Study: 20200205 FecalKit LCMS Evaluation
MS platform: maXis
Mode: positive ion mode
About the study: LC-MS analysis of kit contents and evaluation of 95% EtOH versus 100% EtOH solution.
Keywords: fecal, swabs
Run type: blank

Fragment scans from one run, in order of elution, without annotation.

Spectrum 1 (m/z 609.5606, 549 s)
strong (>30%): 235.109 311.281 606.580 607.323 607.355 607.547 609.562
medium (5-30%): 137.032 264.199 283.246 321.250 347.176 351.293 547.435

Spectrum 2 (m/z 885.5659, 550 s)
strong (>30%): 547.235 607.255 608.260 885.560
medium (5-30%): 445.202 473.192 474.201 548.241 579.265 606.248 609.257 714.261 857.571 881.623

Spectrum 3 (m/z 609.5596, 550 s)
strong (>30%): 115.060 127.051 189.143 283.249 329.141 369.294 427.374 606.591 607.360 607.556 609.565
medium (5-30%): 97.068 183.115 269.121

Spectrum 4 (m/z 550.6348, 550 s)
strong (>30%): 550.629
medium (5-30%): 268.285 284.282 298.337 547.551 548.561
weak (<5%): 111.101 294.303 296.320 299.336 534.565 535.564 547.329 547.406

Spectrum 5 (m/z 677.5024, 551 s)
strong (>30%): 677.509
medium (5-30%): 109.074 136.050 173.107 255.198 280.255 310.178 417.272 504.080 591.477 659.498 674.552 675.476 675.557

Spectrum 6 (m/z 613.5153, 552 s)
strong (>30%): 611.542 613.513
medium (5-30%): 115.062 119.061 201.143 255.105 333.274 338.298 351.290 369.296 604.338 610.349 610.562 611.295

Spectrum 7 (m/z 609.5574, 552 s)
strong (>30%): 81.038 255.108 313.162 327.222 355.282 367.199 369.314 514.464 606.563 607.310 607.388 607.432 607.563 609.557

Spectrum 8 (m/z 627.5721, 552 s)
strong (>30%): 609.563 610.566 624.027 625.547
medium (5-30%): 115.060 133.078 135.090 217.139 243.198 284.280 339.251 536.548 625.319 627.578

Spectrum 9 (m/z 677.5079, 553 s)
strong (>30%): 677.506
medium (5-30%): 255.202 311.135 321.203 392.287 435.275 539.520 589.581 590.482 659.507 664.636 674.549 674.609 675.569

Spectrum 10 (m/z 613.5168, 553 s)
strong (>30%): 611.538 613.515
medium (5-30%): 115.058 123.012 146.083 169.022 271.103 281.208 303.216 352.281 358.309 401.332 610.570 611.305

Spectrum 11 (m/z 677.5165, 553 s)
strong (>30%): 677.514
medium (5-30%): 123.017 161.113 323.133 348.236 378.333 435.331 590.481 668.647 674.549 675.459 675.535 675.570
weak (<5%): 221.098

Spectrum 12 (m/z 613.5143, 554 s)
strong (>30%): 613.517
medium (5-30%): 115.060 327.218 610.515 610.570 611.303 611.535
weak (<5%): 167.048 211.123 219.208 235.110 352.287 358.298 369.302

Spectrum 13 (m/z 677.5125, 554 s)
strong (>30%): 677.507
medium (5-30%): 81.038 147.094 255.194 298.257 366.331 381.201 425.158 435.278 537.451 659.506 674.567 675.368 675.510

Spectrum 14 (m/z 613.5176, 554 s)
strong (>30%): 613.516
medium (5-30%): 115.059 358.300 611.541
weak (<5%): 123.010 278.175 303.217 340.264 351.286 355.063 365.315 369.302 611.298 611.375

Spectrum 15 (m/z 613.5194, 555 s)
strong (>30%): 613.517
medium (5-30%): 115.060 121.073 304.221 333.269 334.271 610.565 611.299 611.524
weak (<5%): 153.028 303.218 341.270 351.295 358.300

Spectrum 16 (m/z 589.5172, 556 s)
strong (>30%): 311.284 587.555 589.517
medium (5-30%): 95.055 111.052 123.019 153.107 163.128 257.051 310.304 312.285 586.558 587.277 587.508

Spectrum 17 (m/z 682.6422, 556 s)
strong (>30%): 664.626 680.596 682.633
medium (5-30%): 97.075 181.061 255.194 262.241 263.224 281.251 381.315 646.609 662.581 665.632 679.565

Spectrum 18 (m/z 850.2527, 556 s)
strong (>30%): 224.051 225.042 266.982 267.988 286.992 355.058 356.070 357.060 359.016 371.090 373.094 430.090 445.116 848.658

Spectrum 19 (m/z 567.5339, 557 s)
strong (>30%): 265.238 267.254 282.268 285.269 564.539 564.576
medium (5-30%): 83.054 125.108 247.226 264.252 283.247 531.509 565.527 565.601

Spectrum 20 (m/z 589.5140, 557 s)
strong (>30%): 311.282 586.549 587.496 587.558 587.592 589.516
medium (5-30%): 135.090 163.124 197.054 247.225 310.302 328.280 586.590 587.293

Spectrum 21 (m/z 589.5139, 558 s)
strong (>30%): 311.282 586.571 589.515
medium (5-30%): 97.037 111.088 135.094 235.115 247.228 252.259 265.241 586.545 587.388 587.503 587.577

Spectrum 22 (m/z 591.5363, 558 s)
strong (>30%): 311.283 589.515
medium (5-30%): 124.061 149.108 151.122 191.163 247.223 265.237 312.287 547.549 576.562 588.517 589.300 589.408

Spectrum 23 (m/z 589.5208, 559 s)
strong (>30%): 265.237 311.284 586.554 587.495 587.567
medium (5-30%): 97.071 181.175 299.137 312.279 353.317 452.361 476.377 586.611 587.299

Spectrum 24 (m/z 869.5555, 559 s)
strong (>30%): 593.277 867.598 869.561
medium (5-30%): 521.284 533.247 534.257 592.262 594.276 704.612 705.608 866.597 867.095 867.561 867.747

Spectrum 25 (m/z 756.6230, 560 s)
strong (>30%): 255.195 694.581 696.602 697.603 754.602 756.619
medium (5-30%): 119.059 121.040 161.110 162.114 676.573 678.577 679.602 695.583

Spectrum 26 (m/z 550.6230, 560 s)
strong (>30%): 550.628
medium (5-30%): 298.334 547.551 548.561
weak (<5%): 109.072 123.061 147.092 197.060 295.306 299.335 349.203 367.161 547.348 547.377

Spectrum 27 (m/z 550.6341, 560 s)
strong (>30%): 550.626
medium (5-30%): 298.333 547.554 548.561
weak (<5%): 83.054 123.015 143.062 193.066 211.080 296.320 299.334 322.344 503.518 548.483

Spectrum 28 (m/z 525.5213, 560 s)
strong (>30%): 522.522 522.594 523.597
medium (5-30%): 123.017 141.142 190.879 237.093 251.109 270.298 279.106 365.221 507.530 522.331 523.518

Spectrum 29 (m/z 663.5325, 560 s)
strong (>30%): 382.336 663.536
medium (5-30%): 239.083 250.181 364.327 366.341 380.326 381.327 383.326 463.352 464.350 465.365 661.543 661.625

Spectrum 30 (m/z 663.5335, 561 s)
strong (>30%): 663.533
medium (5-30%): 364.327 366.344 380.324 382.339 383.339 463.351 464.356 465.380 660.646 661.515 661.612
weak (<5%): 163.051 179.050
